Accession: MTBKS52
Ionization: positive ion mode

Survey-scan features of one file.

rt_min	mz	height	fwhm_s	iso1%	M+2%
12.35	143.964	3.9e1	25	-	-
12.35	125.970	1.5e1	4	-	-
12.35	258.891	1.2e1	4	-	-
12.36	110.021	4.0e1	9	-	-
12.37	335.266	2.7e1	4	-	-
12.37	140.950	1.5e1	3	-	-
12.37	101.510	1.1e1	14	-	-
12.37	178.992	8.1e0	5	-	-
12.37	108.964	6.1e0	8	-	-
12.38	156.988	1.9e1	7	-	-
12.40	556.443	2.4e1	7	-	-
12.41	112.964	1.7e1	4	-	-
12.41	321.194	8.1e0	4	-	-
12.41	154.974	2.1e1	5	-	-
12.41	140.954	1.2e1	4	-	-
12.41	142.965	9.1e0	4	-	-
12.42	153.955	6.7e0	5	-	-
12.42	109.518	6.1e0	7	-	-
12.43	128.954	2.4e1	2	-	-
12.44	561.409	1.5e1	6	-	-
12.46	100.013	1.6e1	17	-	-
12.46	101.011	1.0e1	7	-	-
12.46	523.367	5.1e1	11	-	-
12.46	165.987	2.4e1	9	-	-
12.47	145.959	2.0e1	6	-	-
12.47	473.343	1.7e1	5	-	-
12.47	114.018	7.1e0	3	-	-
12.48	241.889	3.4e1	13	-	-
12.48	140.961	1.8e1	6	-	-
12.49	468.396	2.1e1	4	-	-
12.49	130.966	2.0e1	12	-	-
12.49	159.971	1.3e1	6	-	-
12.50	110.524	8.1e0	6	-	-
12.50	274.853	8.1e0	4	-	-
12.50	178.992	8.1e0	5	-	-
12.51	113.966	4.3e1	25	-	-
12.51	526.424	6.1e0	4	-	-
12.52	243.885	2.1e1	4	-	-
12.52	149.953	9.1e0	3	-	-
12.53	185.995	8.1e0	4	-	-
12.54	512.419	3.6e1	9	-	-
12.54	513.437	1.3e1	5	-	-
12.54	469.394	1.1e1	4	-	-
12.54	137.962	1.0e1	7	-	-
12.54	256.918	7.1e0	4	-	-
12.54	102.034	5.2e0	3	-	-
12.55	556.453	2.5e1	5	-	-
12.55	128.954	2.1e1	9	-	-
12.56	517.375	2.9e1	19	-	-
12.56	144.983	1.2e1	6	-	-
12.56	101.508	1.1e1	8	-	-
12.56	474.341	1.1e1	2	-	-
12.56	171.996	7.1e0	6	-	-
12.56	284.895	6.7e0	3	-	-
12.57	561.398	1.6e1	3	-	-
12.57	145.964	1.4e1	4	-	-
12.57	114.017	9.1e0	4	-	-
12.57	112.953	1.0e1	6	-	-
12.58	495.386	1.5e1	8	-	-
12.59	165.989	2.0e1	5	-	-
12.59	137.962	1.2e1	2	-	-
12.59	244.877	6.1e0	6	-	-
12.60	223.987	2.5e1	6	-	-
12.60	438.379	1.0e1	5	-	-
12.60	245.893	9.1e0	8	-	-
12.60	471.247	8.1e0	3	-	-
12.61	182.972	4.3e1	5	-	-
12.61	523.355	3.6e1	6	-	-
12.61	489.267	1.6e1	6	-	-
12.61	154.967	1.6e1	5	-	-
12.61	124.962	8.0e0	4	-	-
12.62	451.361	1.8e1	3	-	-
12.63	223.992	2.4e1	4	-	-
12.63	140.996	3.2e1	22	-	-
12.63	474.355	2.2e1	8	-	-
12.63	513.442	1.1e1	5	-	-
12.63	126.971	7.1e0	3	-	-
12.64	407.340	2.2e1	4	-	-
12.64	101.973	5.4e0	3	-	-
12.65	110.019	4.8e1	35	-	-
12.65	424.372	2.5e1	11	-	-
12.65	156.993	1.8e1	7	-	-
12.65	386.298	7.1e0	4	-	-
12.66	149.026	2.4e1	17	-	-
12.66	243.889	2.3e1	5	-	-
12.67	100.010	1.5e1	6	-	-
12.67	126.959	5.2e0	3	-	-
12.68	186.972	5.0e1	5	-	-
12.68	531.264	6.8e0	4	-	-
12.68	509.294	3.7e1	6	-	-
12.68	112.518	2.8e1	26	-	-
12.69	223.996	1.9e1	3	-	-
12.70	468.394	4.2e1	6	-	-
12.70	512.417	3.1e1	8	-	-
12.70	335.260	2.0e1	4	-	-
12.70	130.970	1.1e1	4	-	-
12.70	153.952	6.1e0	4	-	-
12.71	302.979	6.1e0	4	-	-
12.72	438.383	1.9e1	4	-	-
12.73	495.402	1.2e1	3	-	-
